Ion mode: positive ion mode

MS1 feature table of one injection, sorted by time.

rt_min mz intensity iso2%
2.32 189.114 2.4e1 -
2.32 538.112 2.0e1 -
2.32 186.948 1.9e1 -
2.32 109.022 1.1e1 -
2.33 111.016 1.9e1 -
2.37 186.956 2.8e1 -
2.38 100.508 1.4e1 -
2.42 141.957 4.6e1 -
2.44 121.081 2.1e1 -
2.44 103.072 1.4e1 -
2.48 141.952 3.4e1 -
2.52 247.957 3.1e1 -
2.52 189.949 2.3e1 -
2.53 219.965 3.9e1 -
2.55 149.061 2.9e1 -
2.59 113.964 4.4e1 -
2.59 179.065 2.5e1 -
2.60 137.061 3.5e1 -
2.61 141.954 4.3e1 -
2.61 111.016 1.7e1 -
2.62 111.011 1.9e1 -
2.66 155.032 4.2e1 -
2.66 137.018 2.3e1 -
2.67 281.146 7.0e1 -
2.68 355.091 1.7e1 -
2.69 114.969 1.6e1 -
2.70 128.950 5.2e1 -
2.72 308.089 3.9e1 -
2.73 145.926 1.8e1 -
2.74 141.955 3.9e1 -
2.78 259.036 6.5e1 -
2.78 404.135 6.0e1 -
2.79 404.145 4.8e1 -
2.79 159.025 3.7e1 -
2.80 128.946 4.2e1 -
2.85 233.145 5.4e1 -
2.85 220.051 1.5e1 -
2.85 132.101 1.1e1 -
2.86 203.138 7.0e1 -
2.86 186.953 3.4e1 -
2.86 254.079 2.6e1 -
2.87 159.021 2.9e1 -
2.88 141.957 4.5e1 -
2.89 157.080 2.1e1 -
2.92 114.965 1.2e1 -
2.93 135.096 3.1e1 -
2.96 145.927 1.8e1 -
2.97 186.957 3.0e1 -
2.98 141.955 4.0e1 -
3.00 186.953 3.3e1 -
3.02 158.005 1.3e1 -
3.02 499.110 1.3e1 -
3.03 145.926 1.3e1 -
3.06 112.012 1.2e1 -
3.08 757.177 1.4e1 -
3.10 128.949 5.2e1 -
3.13 229.149 4.2e1 -
3.14 115.966 1.3e1 -
3.15 100.505 1.1e1 -
3.16 130.964 5.2e1 -
3.16 700.134 1.5e1 -
3.17 112.954 1.2e1 -
3.19 186.951 4.2e1 -
3.19 158.009 1.4e1 -
3.20 321.146 1.1e1 -
3.20 114.970 1.1e1 -
3.20 146.058 2.5e1 -
3.22 353.082 3.1e1 -
3.22 111.017 2.6e1 -
3.23 307.161 6.6e1 -
3.23 483.030 4.0e1 -
3.23 207.061 2.3e1 -
3.25 128.950 4.3e1 -
3.26 111.975 1.4e1 -
3.26 171.992 1.2e1 -
3.28 743.190 1.4e1 -
3.31 141.957 4.1e1 -
3.34 145.926 1.4e1 -
3.35 100.504 1.2e1 -
3.36 757.197 2.3e1 -
3.36 573.229 1.4e1 -
3.40 112.957 1.3e1 -
3.41 599.144 2.8e1 -
3.43 147.045 1.8e1 -
3.43 169.970 1.1e1 -
3.44 128.947 4.8e1 -
3.44 111.016 2.7e1 -
3.47 115.962 1.7e1 -
3.47 110.018 1.1e1 -
3.49 157.996 1.6e1 -
3.50 114.965 1.2e1 -
3.51 611.151 6.0e1 -
3.52 186.951 3.5e1 -
3.53 113.962 6.1e1 -
3.56 743.196 4.1e1 -
3.56 127.074 2.3e1 -
3.57 334.025 2.2e1 -
3.57 114.968 1.7e1 -
3.57 111.977 1.3e1 -
3.58 439.177 1.7e1 -
